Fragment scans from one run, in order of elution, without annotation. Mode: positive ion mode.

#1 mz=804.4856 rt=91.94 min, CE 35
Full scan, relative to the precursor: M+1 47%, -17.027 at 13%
[283.210, 20]
[311.165, 30]
[317.791, 30]
[329.085, 30]
[373.276, 97]
[445.086, 30]
[501.530, 19]
[503.748, 42]
[504.925, 52]
[551.094, 37]
[566.866, 46]
[593.304, 59]
[607.835, 68]
[611.187, 23]
[623.515, 112]
[639.326, 54]
[683.567, 51]
[718.637, 31]
[772.133, 123]
[785.275, 54]
[786.709, 49]
[787.426, 999]

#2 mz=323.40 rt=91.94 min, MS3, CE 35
[165.072, 316]
[169.056, 623]
[183.079, 781]
[209.165, 643]
[211.052, 295]
[245.261, 999]
[305.167, 951]

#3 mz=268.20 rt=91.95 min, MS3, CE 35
[106.962, 12]
[120.545, 23]
[212.069, 999]
[252.065, 72]

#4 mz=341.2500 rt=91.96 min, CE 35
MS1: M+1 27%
[121.159, 16]
[142.956, 41]
[146.966, 15]
[157.011, 26]
[159.100, 28]
[168.961, 11]
[172.966, 70]
[187.103, 15]
[209.194, 16]
[211.029, 32]
[217.168, 20]
[247.235, 48]
[252.987, 11]
[299.261, 19]
[305.297, 101]
[313.215, 20]
[321.100, 13]
[323.258, 999]
[323.966, 49]

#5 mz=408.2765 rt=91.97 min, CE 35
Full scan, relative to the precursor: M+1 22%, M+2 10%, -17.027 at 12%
[123.162, 170]
[167.178, 146]
[169.139, 308]
[213.191, 118]
[240.236, 109]
[249.141, 120]
[265.312, 179]
[284.950, 92]
[287.293, 300]
[311.364, 120]
[317.692, 141]
[319.231, 120]
[323.369, 120]
[338.393, 90]
[341.392, 228]
[343.419, 100]
[355.371, 490]
[359.215, 137]
[371.884, 258]
[372.763, 139]
[390.270, 999]
[391.297, 411]

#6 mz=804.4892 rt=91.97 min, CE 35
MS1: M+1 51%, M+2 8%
[267.326, 16]
[309.093, 30]
[339.393, 25]
[373.156, 41]
[401.244, 18]
[415.384, 16]
[417.247, 38]
[484.861, 81]
[523.375, 20]
[533.302, 30]
[595.198, 105]
[639.556, 33]
[673.806, 89]
[683.279, 221]
[723.645, 42]
[726.279, 52]
[743.643, 70]
[785.450, 77]
[786.837, 269]
[787.438, 999]

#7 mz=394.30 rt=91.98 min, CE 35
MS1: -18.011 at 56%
[151.152, 404]
[185.153, 374]
[214.901, 104]
[237.130, 103]
[282.708, 178]
[286.812, 106]
[304.012, 368]
[324.072, 160]
[327.155, 488]
[335.305, 214]
[341.296, 361]
[345.301, 280]
[350.012, 676]
[351.337, 148]
[352.960, 731]
[358.187, 128]
[362.844, 249]
[374.860, 432]
[376.243, 713]
[377.274, 999]

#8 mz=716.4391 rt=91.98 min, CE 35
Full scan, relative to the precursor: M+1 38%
[265.176, 31]
[271.185, 17]
[289.241, 19]
[295.356, 15]
[352.380, 34]
[373.215, 24]
[382.447, 24]
[400.357, 18]
[447.230, 21]
[461.228, 21]
[465.555, 16]
[505.147, 25]
[507.377, 31]
[575.723, 43]
[595.142, 181]
[637.457, 29]
[655.260, 31]
[660.504, 15]
[681.826, 35]
[685.606, 16]
[698.104, 90]
[699.229, 999]

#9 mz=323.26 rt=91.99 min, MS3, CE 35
[95.095, 88]
[107.091, 47]
[128.964, 94]
[137.007, 43]
[154.976, 51]
[165.168, 51]
[167.204, 114]
[168.987, 524]
[179.150, 72]
[183.053, 518]
[191.318, 77]
[197.154, 99]
[204.897, 99]
[219.296, 92]
[245.384, 161]
[247.420, 53]
[266.574, 52]
[267.306, 45]
[277.286, 194]
[295.413, 119]
[303.131, 68]
[305.274, 999]

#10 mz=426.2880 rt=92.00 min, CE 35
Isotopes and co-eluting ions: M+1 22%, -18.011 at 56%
[120.955, 61]
[150.973, 55]
[175.059, 54]
[229.002, 101]
[263.129, 78]
[286.303, 59]
[304.276, 51]
[319.179, 174]
[336.387, 157]
[339.414, 141]
[368.384, 106]
[377.240, 54]
[380.061, 55]
[381.434, 50]
[383.238, 71]
[384.781, 59]
[391.055, 130]
[394.189, 112]
[395.207, 132]
[407.975, 999]
[409.462, 48]
[416.889, 52]

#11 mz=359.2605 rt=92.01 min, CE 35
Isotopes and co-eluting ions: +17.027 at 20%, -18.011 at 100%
[133.092, 10]
[163.183, 19]
[167.112, 16]
[187.132, 35]
[190.898, 25]
[211.156, 10]
[219.109, 17]
[239.202, 20]
[247.206, 77]
[263.159, 21]
[265.225, 167]
[297.343, 14]
[313.206, 15]
[314.079, 11]
[315.214, 56]
[323.368, 36]
[331.076, 11]
[341.375, 999]

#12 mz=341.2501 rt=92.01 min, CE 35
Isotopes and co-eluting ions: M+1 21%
[135.130, 12]
[143.010, 30]
[151.131, 16]
[158.973, 38]
[168.802, 21]
[173.014, 39]
[183.220, 14]
[185.158, 22]
[201.248, 12]
[207.090, 17]
[211.179, 21]
[216.206, 13]
[223.229, 12]
[251.091, 14]
[271.122, 12]
[281.047, 11]
[295.138, 69]
[299.251, 31]
[305.334, 49]
[323.393, 999]

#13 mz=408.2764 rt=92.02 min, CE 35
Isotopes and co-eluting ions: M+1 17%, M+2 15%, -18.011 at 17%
[186.141, 69]
[196.968, 87]
[211.204, 159]
[241.187, 72]
[249.250, 103]
[264.863, 101]
[286.952, 416]
[295.147, 105]
[318.977, 116]
[323.226, 249]
[324.941, 215]
[341.308, 295]
[343.229, 103]
[351.300, 101]
[352.324, 142]
[359.142, 392]
[371.246, 107]
[373.268, 123]
[377.178, 156]
[382.871, 73]
[390.165, 999]
[390.910, 211]

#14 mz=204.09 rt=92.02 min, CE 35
[67.922, 13]
[83.972, 19]
[84.974, 10]
[95.876, 84]
[97.017, 30]
[99.055, 13]
[110.056, 13]
[113.984, 410]
[125.935, 480]
[127.044, 44]
[137.995, 218]
[144.008, 999]
[145.091, 76]
[149.962, 50]
[156.026, 110]
[162.037, 46]
[162.957, 17]
[167.987, 741]
[174.058, 15]
[185.985, 434]
[187.101, 12]

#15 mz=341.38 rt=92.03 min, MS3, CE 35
[135.136, 283]
[136.552, 51]
[144.908, 93]
[147.053, 81]
[149.112, 167]
[159.083, 396]
[173.047, 291]
[187.092, 249]
[191.236, 123]
[201.260, 41]
[225.212, 132]
[229.069, 91]
[231.281, 60]
[233.108, 136]
[235.480, 104]
[245.063, 77]
[247.322, 149]
[251.328, 999]
[265.095, 131]
[285.282, 285]
[305.185, 48]
[323.246, 829]

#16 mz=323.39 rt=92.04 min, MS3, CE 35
[110.967, 51]
[119.051, 55]
[120.892, 59]
[131.038, 40]
[146.841, 99]
[156.903, 140]
[169.051, 259]
[178.933, 40]
[183.105, 379]
[193.267, 67]
[207.203, 39]
[212.864, 42]
[225.334, 44]
[237.532, 66]
[245.322, 238]
[247.290, 340]
[249.084, 48]
[277.445, 127]
[287.576, 75]
[291.308, 46]
[295.193, 129]
[305.309, 999]

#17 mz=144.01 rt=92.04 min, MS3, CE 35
[83.647, 20]
[113.821, 25]
[125.959, 999]

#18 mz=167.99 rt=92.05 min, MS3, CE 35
[79.981, 201]
[84.874, 543]
[99.149, 397]
[109.190, 683]
[110.043, 571]
[125.930, 999]
[137.582, 264]
[139.956, 85]
[149.967, 468]

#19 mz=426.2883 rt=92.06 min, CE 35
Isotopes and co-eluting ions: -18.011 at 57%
[173.016, 58]
[189.043, 95]
[196.982, 45]
[229.289, 63]
[265.304, 134]
[281.257, 86]
[301.740, 93]
[336.142, 200]
[337.139, 72]
[339.299, 349]
[352.390, 84]
[357.303, 121]
[363.216, 49]
[369.195, 53]
[380.250, 80]
[382.726, 103]
[384.862, 42]
[390.792, 51]
[395.265, 78]
[408.105, 999]
[409.080, 277]
[409.908, 49]

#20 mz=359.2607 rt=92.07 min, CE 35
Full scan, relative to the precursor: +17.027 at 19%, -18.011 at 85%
[121.067, 20]
[151.131, 17]
[187.029, 32]
[225.120, 15]
[233.272, 45]
[251.260, 256]
[265.288, 71]
[270.292, 14]
[315.333, 40]
[323.318, 30]
[328.087, 14]
[341.301, 999]
[342.294, 10]

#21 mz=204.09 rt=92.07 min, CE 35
[83.965, 17]
[84.966, 20]
[95.927, 141]
[97.085, 14]
[110.032, 11]
[113.966, 423]
[125.989, 420]
[126.989, 47]
[137.958, 300]
[143.935, 999]
[144.974, 67]
[149.940, 49]
[156.025, 205]
[161.983, 80]
[162.828, 16]
[168.001, 853]
[173.934, 15]
[185.996, 564]
[187.230, 26]

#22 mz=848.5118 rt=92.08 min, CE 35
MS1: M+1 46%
[323.077, 32]
[327.361, 15]
[353.061, 54]
[395.231, 28]
[397.433, 58]
[441.100, 62]
[443.058, 43]
[505.366, 56]
[549.282, 59]
[597.656, 16]
[613.799, 38]
[621.174, 21]
[641.765, 26]
[670.110, 40]
[719.995, 24]
[725.242, 131]
[727.210, 44]
[803.321, 60]
[804.522, 126]
[812.609, 22]
[830.692, 42]
[831.387, 999]

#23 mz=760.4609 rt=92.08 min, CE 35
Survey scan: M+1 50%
[269.115, 46]
[315.275, 17]
[353.242, 40]
[354.798, 42]
[357.350, 14]
[368.428, 46]
[373.355, 83]
[397.373, 38]
[416.967, 21]
[533.385, 13]
[549.358, 14]
[550.978, 27]
[553.830, 18]
[568.639, 16]
[595.152, 34]
[637.983, 15]
[639.129, 84]
[662.455, 23]
[673.034, 33]
[698.749, 27]
[742.711, 158]
[743.381, 999]

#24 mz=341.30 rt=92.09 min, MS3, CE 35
[107.121, 181]
[121.243, 450]
[135.144, 210]
[137.336, 325]
[148.957, 381]
[159.344, 91]
[173.000, 249]
[201.015, 241]
[233.462, 440]
[251.338, 295]
[323.306, 999]

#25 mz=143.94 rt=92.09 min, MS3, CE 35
[116.009, 10]
[125.927, 999]
[127.048, 15]

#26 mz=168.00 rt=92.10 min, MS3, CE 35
[98.358, 93]
[108.905, 181]
[109.917, 251]
[126.084, 999]
[126.802, 60]
[138.230, 133]
[149.883, 900]

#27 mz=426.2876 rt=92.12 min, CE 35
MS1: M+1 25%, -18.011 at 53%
[132.897, 85]
[194.931, 86]
[245.189, 30]
[267.142, 41]
[272.068, 28]
[281.277, 97]
[291.280, 58]
[295.330, 71]
[299.235, 76]
[319.204, 299]
[337.224, 55]
[339.377, 210]
[350.913, 76]
[357.298, 367]
[377.326, 33]
[379.686, 140]
[389.794, 100]
[391.007, 30]
[394.753, 108]
[405.777, 121]
[408.176, 999]
[409.235, 398]

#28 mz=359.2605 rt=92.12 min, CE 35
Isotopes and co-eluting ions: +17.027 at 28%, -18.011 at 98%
[120.976, 18]
[149.081, 11]
[187.098, 29]
[247.289, 55]
[251.278, 285]
[263.830, 10]
[265.234, 159]
[315.118, 21]
[317.909, 19]
[323.347, 11]
[331.300, 13]
[340.744, 112]
[341.366, 999]
[342.162, 10]

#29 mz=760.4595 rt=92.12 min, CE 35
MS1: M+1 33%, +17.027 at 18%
[225.129, 43]
[252.942, 23]
[269.212, 37]
[312.912, 36]
[373.130, 66]
[380.976, 55]
[398.812, 23]
[419.474, 70]
[429.494, 35]
[441.238, 21]
[526.069, 56]
[549.314, 120]
[551.230, 37]
[566.595, 40]
[608.295, 49]
[639.600, 56]
[655.513, 41]
[711.964, 30]
[723.539, 18]
[725.226, 66]
[742.783, 197]
[743.414, 999]

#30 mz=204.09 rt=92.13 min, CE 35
[95.955, 67]
[97.121, 18]
[110.080, 19]
[113.995, 445]
[125.956, 458]
[126.937, 52]
[137.990, 288]
[143.936, 999]
[144.949, 72]
[150.004, 59]
[156.023, 146]
[162.067, 54]
[163.010, 21]
[168.053, 813]
[174.074, 21]
[186.090, 421]
[187.013, 21]

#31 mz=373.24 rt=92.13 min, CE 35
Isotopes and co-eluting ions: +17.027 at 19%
[172.920, 100]
[225.201, 201]
[236.137, 45]
[241.897, 123]
[249.146, 71]
[252.857, 104]
[255.129, 43]
[263.240, 74]
[273.229, 42]
[279.257, 549]
[281.201, 451]
[287.194, 124]
[319.147, 146]
[327.230, 68]
[342.007, 59]
[355.292, 999]
[361.337, 313]

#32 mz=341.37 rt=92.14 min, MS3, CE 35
[106.872, 154]
[109.045, 154]
[120.997, 315]
[132.969, 74]
[135.260, 83]
[144.871, 207]
[157.068, 64]
[158.889, 123]
[162.984, 120]
[177.035, 408]
[185.105, 86]
[215.196, 133]
[233.260, 999]
[243.124, 76]
[247.251, 388]
[251.278, 592]
[259.143, 204]
[271.230, 99]
[287.168, 88]
[299.399, 55]
[311.281, 54]
[323.181, 449]

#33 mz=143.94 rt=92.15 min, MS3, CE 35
[84.131, 11]
[98.022, 11]
[125.881, 999]

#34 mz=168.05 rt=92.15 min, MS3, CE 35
[80.094, 171]
[109.981, 999]
[122.147, 67]
[125.303, 435]
[126.112, 723]
[139.918, 187]
[149.908, 940]

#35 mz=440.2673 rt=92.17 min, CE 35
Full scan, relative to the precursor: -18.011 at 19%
[132.873, 244]
[147.047, 217]
[161.170, 170]
[173.141, 147]
[185.025, 180]
[189.139, 407]
[209.192, 184]
[254.999, 280]
[268.315, 197]
[279.336, 147]
[297.042, 188]
[344.206, 153]
[346.336, 266]
[382.180, 181]
[398.849, 159]
[399.470, 228]
[404.824, 674]
[405.475, 225]
[420.333, 166]
[421.352, 457]
[422.273, 999]
[423.320, 394]

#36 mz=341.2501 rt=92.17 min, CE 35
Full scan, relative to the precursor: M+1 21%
[123.026, 13]
[136.004, 12]
[151.089, 51]
[161.032, 14]
[207.096, 10]
[271.132, 19]
[273.239, 27]
[286.113, 13]
[294.111, 42]
[297.186, 21]
[301.162, 53]
[325.351, 999]

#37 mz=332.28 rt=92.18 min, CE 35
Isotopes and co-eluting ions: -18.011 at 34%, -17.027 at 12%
[118.984, 56]
[123.105, 127]
[141.162, 54]
[143.176, 72]
[148.955, 56]
[150.980, 131]
[152.931, 166]
[155.091, 79]
[178.931, 52]
[203.029, 182]
[241.146, 163]
[253.275, 111]
[261.228, 527]
[279.150, 333]
[283.228, 359]
[287.249, 84]
[291.009, 77]
[296.098, 325]
[297.026, 313]
[300.780, 107]
[314.093, 999]
[315.095, 520]

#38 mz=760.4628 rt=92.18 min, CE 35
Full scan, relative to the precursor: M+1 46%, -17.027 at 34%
[229.244, 217]
[373.232, 70]
[639.418, 234]
[656.336, 198]
[681.365, 69]
[742.103, 266]
[743.360, 999]

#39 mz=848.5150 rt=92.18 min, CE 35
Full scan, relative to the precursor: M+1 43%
[313.057, 69]
[331.312, 74]
[357.058, 34]
[372.755, 11]
[400.376, 227]
[415.153, 54]
[417.677, 12]
[441.737, 28]
[551.569, 14]
[579.672, 51]
[593.116, 38]
[611.727, 115]
[655.088, 14]
[669.898, 23]
[699.251, 26]
[709.489, 34]
[725.075, 11]
[727.190, 63]
[742.181, 18]
[801.119, 42]
[831.355, 999]
[841.622, 18]

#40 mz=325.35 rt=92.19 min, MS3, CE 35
[119.100, 57]
[120.672, 26]
[134.918, 55]
[137.077, 26]
[151.014, 33]
[157.044, 72]
[168.996, 24]
[169.891, 23]
[170.930, 82]
[178.070, 40]
[182.997, 49]
[185.236, 51]
[195.018, 35]
[219.299, 55]
[229.195, 22]
[240.966, 28]
[245.191, 45]
[247.338, 194]
[265.197, 23]
[283.195, 46]
[289.317, 25]
[307.404, 999]

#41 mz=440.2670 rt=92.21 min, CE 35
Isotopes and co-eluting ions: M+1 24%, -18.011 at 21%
[155.120, 62]
[159.047, 94]
[175.120, 106]
[186.887, 76]
[197.148, 84]
[203.944, 85]
[231.165, 71]
[259.000, 74]
[333.120, 82]
[349.909, 115]
[365.831, 62]
[373.886, 90]
[377.304, 64]
[381.344, 71]
[386.922, 136]
[395.342, 147]
[399.074, 323]
[409.019, 236]
[411.060, 92]
[422.259, 999]
[423.312, 122]
[425.366, 85]

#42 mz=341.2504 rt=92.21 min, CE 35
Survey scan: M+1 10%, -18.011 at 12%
[104.902, 13]
[109.085, 27]
[110.908, 24]
[117.023, 19]
[123.069, 67]
[136.981, 12]
[160.989, 67]
[185.160, 13]
[187.189, 38]
[235.257, 32]
[247.093, 64]
[248.751, 25]
[283.269, 20]
[287.140, 23]
[289.929, 13]
[294.250, 36]
[296.778, 21]
[297.784, 41]
[312.010, 17]
[315.729, 17]
[325.235, 999]
[325.864, 28]

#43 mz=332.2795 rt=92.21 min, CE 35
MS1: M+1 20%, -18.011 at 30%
[120.866, 72]
[172.829, 68]
[199.009, 74]
[209.237, 49]
[221.204, 69]
[232.243, 106]
[237.187, 100]
[240.955, 95]
[247.243, 164]
[248.159, 69]
[255.137, 215]
[257.182, 85]
[261.153, 121]
[268.975, 155]
[279.232, 513]
[286.262, 99]
[291.209, 86]
[296.989, 584]
[301.126, 113]
[309.852, 200]
[314.065, 999]
[315.073, 524]

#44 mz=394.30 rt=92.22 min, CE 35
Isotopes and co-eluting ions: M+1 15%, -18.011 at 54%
[179.030, 152]
[195.126, 238]
[261.235, 233]
[277.156, 175]
[280.292, 117]
[304.842, 580]
[320.288, 105]
[324.058, 124]
[325.807, 175]
[327.015, 182]
[359.030, 320]
[366.396, 619]
[376.341, 999]
[377.465, 319]

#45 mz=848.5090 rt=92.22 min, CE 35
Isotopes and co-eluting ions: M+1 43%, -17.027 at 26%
[251.225, 123]
[254.719, 28]
[271.068, 67]
[309.240, 35]
[375.072, 90]
[397.224, 100]
[473.693, 275]
[487.421, 128]
[507.381, 51]
[576.125, 63]
[579.413, 132]
[611.378, 99]
[727.432, 257]
[758.769, 78]
[784.316, 128]
[787.081, 139]
[814.213, 31]
[829.902, 84]
[831.358, 999]

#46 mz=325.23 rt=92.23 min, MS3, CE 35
[108.853, 48]
[111.135, 28]
[117.009, 62]
[131.063, 42]
[152.922, 63]
[167.188, 36]
[177.151, 52]
[181.223, 29]
[185.365, 37]
[193.318, 54]
[208.943, 25]
[241.260, 58]
[243.218, 33]
[247.190, 76]
[249.309, 129]
[257.459, 31]
[259.282, 45]
[267.044, 55]
[279.414, 30]
[289.092, 28]
[297.209, 191]
[307.287, 999]

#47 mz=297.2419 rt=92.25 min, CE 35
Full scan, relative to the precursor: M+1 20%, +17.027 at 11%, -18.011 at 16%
[94.970, 16]
[127.060, 22]
[139.055, 24]
[153.070, 21]
[168.925, 12]
[197.079, 51]
[203.219, 14]
[211.170, 13]
[221.157, 42]
[225.017, 17]
[227.190, 20]
[237.186, 53]
[239.099, 71]
[243.088, 46]
[255.278, 35]
[257.039, 13]
[261.169, 63]
[269.198, 11]
[279.205, 999]

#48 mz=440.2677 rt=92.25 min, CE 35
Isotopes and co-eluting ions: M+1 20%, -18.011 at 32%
[175.109, 97]
[183.017, 107]
[189.078, 99]
[229.043, 100]
[241.165, 104]
[245.174, 161]
[265.236, 85]
[293.160, 137]
[295.275, 109]
[353.410, 79]
[387.074, 228]
[388.906, 161]
[391.117, 185]
[394.362, 275]
[398.229, 250]
[398.982, 267]
[404.316, 208]
[404.952, 285]
[409.255, 314]
[421.794, 999]
[422.478, 483]
[423.364, 162]

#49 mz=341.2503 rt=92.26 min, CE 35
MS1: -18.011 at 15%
[105.039, 12]
[109.043, 20]
[111.097, 55]
[123.096, 26]
[135.096, 20]
[149.002, 58]
[153.899, 23]
[161.112, 34]
[179.116, 100]
[188.926, 49]
[239.230, 55]
[245.147, 42]
[245.842, 44]
[247.080, 50]
[249.094, 14]
[253.274, 75]
[287.696, 27]
[294.223, 35]
[307.337, 93]
[324.694, 75]
[325.353, 999]

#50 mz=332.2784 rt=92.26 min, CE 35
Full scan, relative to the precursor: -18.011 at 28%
[97.987, 57]
[114.012, 159]
[134.947, 88]
[137.018, 40]
[166.944, 118]
[176.065, 97]
[179.148, 31]
[189.096, 70]
[206.975, 104]
[229.168, 44]
[241.232, 34]
[244.058, 61]
[251.156, 117]
[255.209, 105]
[261.302, 95]
[266.231, 76]
[269.245, 44]
[290.187, 58]
[297.170, 62]
[301.077, 283]
[314.220, 999]
[314.943, 164]

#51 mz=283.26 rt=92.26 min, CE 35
[92.882, 33]
[96.933, 47]
[101.045, 52]
[106.867, 31]
[109.087, 58]
[115.057, 38]
[121.080, 51]
[124.937, 22]
[136.995, 26]
[139.101, 59]
[150.923, 39]
[165.038, 59]
[167.201, 55]
[195.185, 25]
[210.904, 33]
[225.096, 230]
[229.114, 30]
[239.185, 50]
[247.186, 401]
[265.214, 999]
[266.216, 22]
[274.788, 57]

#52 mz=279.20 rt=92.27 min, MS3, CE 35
[95.048, 205]
[109.150, 551]
[116.957, 91]
[118.982, 188]
[121.082, 266]
[133.149, 186]
[135.243, 176]
[149.095, 319]
[161.066, 483]
[173.093, 264]
[177.168, 216]
[180.999, 146]
[182.884, 297]
[197.247, 166]
[203.147, 250]
[219.140, 116]
[221.102, 941]
[233.316, 170]
[237.081, 806]
[243.519, 339]
[251.341, 199]
[261.334, 999]

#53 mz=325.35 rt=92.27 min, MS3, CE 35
[110.032, 31]
[118.678, 29]
[123.337, 15]
[129.171, 52]
[130.982, 10]
[135.258, 29]
[151.014, 15]
[166.878, 11]
[182.843, 32]
[184.988, 18]
[206.711, 35]
[208.249, 50]
[209.133, 27]
[214.976, 18]
[219.484, 25]
[225.320, 30]
[239.173, 28]
[247.206, 245]
[255.222, 54]
[279.012, 22]
[307.333, 999]

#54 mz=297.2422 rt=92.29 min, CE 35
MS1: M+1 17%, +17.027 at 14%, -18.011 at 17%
[122.975, 15]
[139.056, 17]
[153.034, 24]
[167.141, 11]
[182.981, 16]
[185.001, 12]
[197.040, 45]
[203.114, 12]
[207.157, 20]
[219.217, 17]
[223.175, 11]
[225.128, 35]
[239.160, 67]
[242.950, 27]
[255.302, 21]
[257.151, 10]
[261.123, 54]
[279.263, 999]

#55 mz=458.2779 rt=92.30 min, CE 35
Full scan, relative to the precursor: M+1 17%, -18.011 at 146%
[149.007, 32]
[205.084, 208]
[255.271, 264]
[263.319, 121]
[314.732, 76]
[342.097, 111]
[366.228, 137]
[380.818, 283]
[395.123, 90]
[405.035, 159]
[407.175, 50]
[409.395, 56]
[413.028, 47]
[427.133, 329]
[440.211, 999]
[441.237, 74]

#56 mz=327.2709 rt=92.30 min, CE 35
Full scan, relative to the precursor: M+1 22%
[143.154, 32]
[144.079, 11]
[146.189, 11]
[151.884, 18]
[157.118, 17]
[169.185, 34]
[169.945, 19]
[199.989, 15]
[213.200, 59]
[225.197, 16]
[226.885, 15]
[228.272, 32]
[249.038, 22]
[279.288, 199]
[282.214, 22]
[283.313, 14]
[288.273, 35]
[292.272, 52]
[297.321, 149]
[304.808, 18]
[310.271, 999]
[311.318, 96]

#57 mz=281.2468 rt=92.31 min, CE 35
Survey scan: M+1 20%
[98.985, 34]
[121.148, 42]
[125.082, 41]
[138.987, 60]
[149.151, 53]
[155.049, 42]
[161.201, 58]
[165.210, 33]
[169.032, 71]
[183.135, 92]
[191.237, 46]
[197.158, 88]
[203.210, 95]
[205.217, 126]
[211.187, 49]
[223.184, 107]
[225.252, 80]
[234.994, 38]
[239.290, 389]
[245.272, 805]
[251.192, 36]
[263.242, 999]

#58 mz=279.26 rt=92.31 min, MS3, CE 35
[94.904, 91]
[96.914, 85]
[107.092, 118]
[109.051, 176]
[133.050, 86]
[135.241, 105]
[136.995, 102]
[147.117, 88]
[149.130, 115]
[155.089, 145]
[161.011, 113]
[167.123, 116]
[168.758, 313]
[183.058, 256]
[197.079, 193]
[203.225, 186]
[209.183, 93]
[219.315, 104]
[221.110, 825]
[237.163, 288]
[243.263, 633]
[261.160, 999]

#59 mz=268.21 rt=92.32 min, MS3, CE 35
[212.132, 999]
[252.186, 75]
[253.141, 11]

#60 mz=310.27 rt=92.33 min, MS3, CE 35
[101.058, 158]
[115.111, 106]
[141.939, 125]
[144.225, 134]
[145.058, 226]
[156.114, 245]
[169.365, 60]
[171.989, 75]
[183.184, 112]
[184.911, 151]
[195.970, 90]
[200.306, 129]
[227.777, 153]
[240.225, 215]
[242.351, 135]
[248.397, 230]
[254.098, 163]
[262.134, 117]
[268.253, 172]
[281.399, 187]
[282.268, 908]
[292.389, 999]

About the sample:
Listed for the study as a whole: food metagenome, blank sample
Acquired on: LTQ-FT (Thermo Fisher Scientific)
This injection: organism: food metagenome; food: Lactic acid bacteria beverages
Title: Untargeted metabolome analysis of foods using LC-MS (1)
